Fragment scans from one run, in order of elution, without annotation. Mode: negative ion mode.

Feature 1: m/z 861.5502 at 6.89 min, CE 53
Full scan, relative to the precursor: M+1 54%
[78.9594, 100] [91.9709, 6] [91.9770, 10] [96.9706, 8] [152.9970, 6] [241.0125, 5] [279.2326, 7] [283.2645, 8]
[284.2664, 6] [528.2204, 4] [681.2528, 4]

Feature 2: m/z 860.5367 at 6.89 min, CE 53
[78.9593, 100] [96.9706, 7] [149.8191, 5] [303.8330, 6] [613.1034, 7] [860.5373, 56]

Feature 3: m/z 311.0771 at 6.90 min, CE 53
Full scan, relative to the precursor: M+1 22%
[87.9166, 24] [91.9761, 100] [134.0389, 30] [135.0467, 54]

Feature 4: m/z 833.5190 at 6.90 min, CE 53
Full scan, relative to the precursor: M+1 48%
[78.9594, 100] [91.9732, 20] [96.9707, 10] [202.0856, 5] [216.1005, 5] [238.1746, 5] [255.2328, 8] [261.8643, 6]
[280.2386, 6] [349.7153, 6]

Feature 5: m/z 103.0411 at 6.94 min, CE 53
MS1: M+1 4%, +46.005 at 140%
[57.0343, 98] [59.0137, 93] [73.0295, 44] [91.9722, 100] [103.0410, 96]

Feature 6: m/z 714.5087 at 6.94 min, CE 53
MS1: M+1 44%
[50.0698, 13] [57.0559, 13] [73.9560, 18] [78.9592, 97] [91.9709, 28] [91.9770, 68] [126.8882, 17] [152.8295, 19]
[180.0717, 18] [255.2343, 35] [279.2329, 29] [380.2314, 20] [641.6016, 26] [714.5121, 100]

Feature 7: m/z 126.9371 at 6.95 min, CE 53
[53.4251, 57] [59.2946, 56] [76.1915, 58] [82.9466, 100] [103.3214, 61] [116.8564, 60]

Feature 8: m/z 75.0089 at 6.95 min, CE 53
[50.3941, 17] [60.5176, 17] [75.0091, 100]

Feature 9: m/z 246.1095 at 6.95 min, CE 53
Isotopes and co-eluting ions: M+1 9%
[50.3556, 29] [53.2788, 26] [82.3773, 30] [82.9568, 31] [84.3786, 34] [89.5209, 39] [148.7739, 31] [203.1043, 100]
[225.5257, 40]

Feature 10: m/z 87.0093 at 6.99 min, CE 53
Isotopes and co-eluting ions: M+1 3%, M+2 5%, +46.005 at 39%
[54.0675, 15] [66.2312, 19] [77.4032, 19] [87.0093, 100]

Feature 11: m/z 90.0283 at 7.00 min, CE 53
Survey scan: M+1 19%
[63.2322, 3] [63.9361, 2] [81.4472, 3] [90.0283, 100]

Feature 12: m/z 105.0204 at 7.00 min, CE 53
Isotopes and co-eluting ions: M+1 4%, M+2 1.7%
[59.0136, 15] [72.9933, 31] [75.0090, 34] [105.0206, 100]

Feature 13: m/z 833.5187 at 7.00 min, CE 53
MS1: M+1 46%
[78.9594, 100] [80.9642, 7] [96.9707, 10] [115.8521, 5] [163.0596, 5] [238.8175, 5] [255.2329, 12] [281.2475, 5]
[304.8852, 6] [459.1167, 5] [499.0504, 6] [597.1079, 5]

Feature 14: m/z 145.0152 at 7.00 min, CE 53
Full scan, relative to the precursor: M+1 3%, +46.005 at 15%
[62.2958, 85] [90.5492, 100] [133.0163, 92] [138.7596, 89] [142.6664, 97]

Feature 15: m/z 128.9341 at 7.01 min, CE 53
[80.2843, 89] [87.1700, 100]

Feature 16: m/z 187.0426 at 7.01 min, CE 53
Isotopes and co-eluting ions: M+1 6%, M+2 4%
[82.9634, 25] [115.0223, 100] [126.9515, 27] [183.1278, 28] [187.0433, 68]

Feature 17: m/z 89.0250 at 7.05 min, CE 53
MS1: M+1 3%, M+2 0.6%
[71.0139, 3] [87.0092, 2] [89.0251, 100]

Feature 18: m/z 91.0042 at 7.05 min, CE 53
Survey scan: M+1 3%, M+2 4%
[50.4665, 89] [51.7687, 78] [60.3770, 96] [72.1013, 100] [73.4561, 94] [84.5421, 82]

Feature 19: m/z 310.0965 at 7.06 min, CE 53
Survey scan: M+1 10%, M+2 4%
[60.9541, 83] [69.0409, 71] [190.0540, 100] [295.0912, 90]

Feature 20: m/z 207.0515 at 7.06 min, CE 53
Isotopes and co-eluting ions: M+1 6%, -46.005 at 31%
[63.3683, 35] [79.1928, 40] [87.0093, 100] [93.4432, 41] [115.5676, 43] [165.9591, 41] [166.6725, 46]

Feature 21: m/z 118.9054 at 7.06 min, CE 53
[51.0422, 90] [52.7357, 78] [68.8639, 100]

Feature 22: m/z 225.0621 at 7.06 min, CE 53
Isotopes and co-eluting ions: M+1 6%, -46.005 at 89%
[91.9727, 100] [106.9798, 23] [180.1247, 29] [221.0013, 32]

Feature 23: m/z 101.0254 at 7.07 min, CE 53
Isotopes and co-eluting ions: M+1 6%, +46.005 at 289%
[51.3542, 96] [79.5798, 100] [82.2130, 93] [86.6221, 93] [88.6926, 100]

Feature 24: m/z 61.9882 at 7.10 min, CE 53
[61.9883, 100]

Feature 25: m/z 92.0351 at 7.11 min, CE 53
[54.2828, 12] [57.6394, 14] [78.2576, 15] [92.0352, 100]

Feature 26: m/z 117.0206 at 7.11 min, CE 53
[71.0500, 49] [73.0205, 27] [73.0297, 100] [91.9729, 36] [99.9267, 78] [117.0206, 34]

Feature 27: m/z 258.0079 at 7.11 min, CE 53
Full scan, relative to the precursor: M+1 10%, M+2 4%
[68.9430, 15] [79.9578, 20] [131.0390, 20] [132.0471, 40] [159.0328, 30] [160.0417, 27] [178.0515, 100] [182.2313, 17]
[206.1310, 17] [226.0463, 16] [258.0081, 64]

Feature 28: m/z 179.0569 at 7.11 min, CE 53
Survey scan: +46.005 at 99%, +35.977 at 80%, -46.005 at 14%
[52.8144, 72] [57.9757, 90] [65.5285, 69] [68.8160, 80] [91.9774, 100] [174.7277, 80] [176.9498, 81]

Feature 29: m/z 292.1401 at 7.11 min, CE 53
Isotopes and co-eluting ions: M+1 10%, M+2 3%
[61.2148, 73] [65.6245, 61] [91.9739, 85] [104.1784, 59] [172.1011, 100] [246.7965, 80]

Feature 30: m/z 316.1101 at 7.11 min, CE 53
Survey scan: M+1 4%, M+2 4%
[54.9717, 53] [59.0241, 57] [70.0369, 68] [91.9726, 100] [166.1665, 76] [233.0352, 83]

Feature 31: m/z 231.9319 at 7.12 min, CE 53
[67.8901, 78] [75.9925, 83] [99.9270, 87] [219.1497, 100]

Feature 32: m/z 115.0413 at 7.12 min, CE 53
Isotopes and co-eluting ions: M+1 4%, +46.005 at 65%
[51.3881, 81] [59.0992, 100] [108.6853, 96]

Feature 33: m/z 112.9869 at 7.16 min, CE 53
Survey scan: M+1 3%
[50.2649, 14] [52.7570, 13] [58.0313, 14] [59.6487, 12] [60.3879, 14] [61.6389, 12] [64.9680, 16] [68.9958, 100]
[89.3385, 14] [92.2938, 14]

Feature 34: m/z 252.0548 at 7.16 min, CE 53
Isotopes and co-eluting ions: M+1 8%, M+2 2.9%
[67.9052, 5] [79.9577, 100] [80.9660, 5] [124.0086, 79] [159.2093, 5] [252.0544, 15]

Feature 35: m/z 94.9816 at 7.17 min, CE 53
[67.0700, 3] [79.9577, 100] [91.9735, 5] [94.9818, 98]

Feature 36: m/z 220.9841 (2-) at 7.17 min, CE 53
[53.9021, 16] [54.1590, 17] [66.2610, 13] [79.9576, 88] [90.0638, 18] [91.9730, 27] [107.4399, 21] [151.4722, 17]
[173.4941, 93] [176.4262, 18] [181.0062, 100] [198.5092, 19] [226.1045, 18] [263.9701, 21] [266.5324, 17] [339.6525, 19]
[358.8347, 21] [439.6074, 20]

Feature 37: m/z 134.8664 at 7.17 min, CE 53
[73.9591, 20] [79.9943, 19] [85.0374, 22] [89.0251, 38] [134.8668, 100]

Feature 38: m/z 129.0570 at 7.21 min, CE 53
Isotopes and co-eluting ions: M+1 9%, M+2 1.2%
[58.5891, 62] [84.9438, 100] [86.4587, 61] [94.0526, 62] [113.4885, 77] [125.5366, 65]

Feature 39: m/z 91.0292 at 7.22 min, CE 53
[62.2955, 26] [63.8577, 25] [77.7091, 26] [91.0296, 100]

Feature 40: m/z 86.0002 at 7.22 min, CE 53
[54.8296, 25] [61.3621, 26] [62.0881, 23] [67.5853, 25] [82.5706, 24] [86.0002, 100]

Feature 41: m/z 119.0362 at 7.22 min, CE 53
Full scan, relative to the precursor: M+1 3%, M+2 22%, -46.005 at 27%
[51.2913, 28] [72.9932, 53] [75.0089, 36] [119.0362, 100]

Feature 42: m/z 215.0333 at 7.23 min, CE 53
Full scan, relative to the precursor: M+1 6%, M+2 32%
[98.1041, 86] [120.0260, 81] [183.1511, 99] [193.9627, 100]

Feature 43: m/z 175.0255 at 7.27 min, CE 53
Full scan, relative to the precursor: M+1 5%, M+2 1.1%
[58.3568, 12] [69.0348, 21] [86.9619, 13] [87.0092, 100] [115.2255, 16] [137.2510, 14]

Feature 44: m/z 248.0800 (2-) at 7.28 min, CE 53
[71.4214, 19] [75.6481, 20] [79.9576, 100] [83.0196, 22] [150.2023, 21] [184.0026, 75] [198.8442, 21] [203.2326, 23]
[248.0810, 64] [251.5682, 22]

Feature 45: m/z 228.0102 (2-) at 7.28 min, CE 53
[57.5955, 18] [57.8640, 16] [71.0622, 15] [79.5865, 17] [79.9578, 100] [89.7489, 16] [93.1151, 17] [94.6519, 20]
[110.8496, 18] [126.6795, 20] [141.6425, 17] [188.0322, 26] [193.8450, 19] [203.5940, 19] [228.0108, 26] [231.6414, 21]
[238.6438, 19]

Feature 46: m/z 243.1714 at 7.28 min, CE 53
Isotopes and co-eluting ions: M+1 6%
[52.9962, 26] [53.0146, 24] [88.0227, 27] [91.9758, 78] [111.9455, 28] [243.1710, 100]

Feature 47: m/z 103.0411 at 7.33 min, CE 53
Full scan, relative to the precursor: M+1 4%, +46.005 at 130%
[57.0344, 69] [59.0136, 98] [73.0298, 37] [103.0413, 100]

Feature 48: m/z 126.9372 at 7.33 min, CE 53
[52.0958, 81] [55.5332, 87] [55.6876, 85] [60.5304, 84] [82.9466, 100] [105.8893, 92] [109.9147, 96]

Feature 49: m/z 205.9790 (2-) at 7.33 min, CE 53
[59.8920, 5] [67.8648, 4] [68.1721, 4] [69.6103, 4] [73.6691, 3] [79.9577, 100] [80.0235, 4] [81.4597, 4]
[89.3510, 4] [91.0198, 9] [116.3160, 4] [117.3386, 4] [125.2139, 4] [127.4213, 4] [134.7619, 4] [137.5950, 4]
[166.0009, 16] [166.5025, 11] [167.0517, 6] [195.0459, 9] [196.0501, 6] [223.0404, 13] [224.0447, 4] [251.0346, 5]
[252.0436, 22] [253.0458, 11]

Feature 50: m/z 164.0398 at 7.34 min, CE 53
[56.0325, 13] [66.0095, 10] [79.9576, 100] [80.9654, 33] [99.0996, 14] [101.0082, 12] [124.0677, 13] [164.0399, 20]

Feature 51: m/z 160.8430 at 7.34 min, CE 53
[60.8281, 53] [61.8556, 56] [70.7293, 56] [73.3164, 60] [80.6953, 56] [95.1471, 59] [112.6747, 63] [160.8431, 100]

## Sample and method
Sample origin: Rattus norvegicus
Mass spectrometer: Thermo Q Exactive Orbitrap
Preparation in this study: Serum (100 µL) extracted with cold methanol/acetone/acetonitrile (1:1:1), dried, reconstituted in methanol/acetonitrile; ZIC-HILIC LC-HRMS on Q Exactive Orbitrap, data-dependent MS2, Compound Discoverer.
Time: 3 weeks treatment
Material: serum
Treatment: fluoxetine
Health: control (group housed)
Dose: 15 mg/kg/day
Data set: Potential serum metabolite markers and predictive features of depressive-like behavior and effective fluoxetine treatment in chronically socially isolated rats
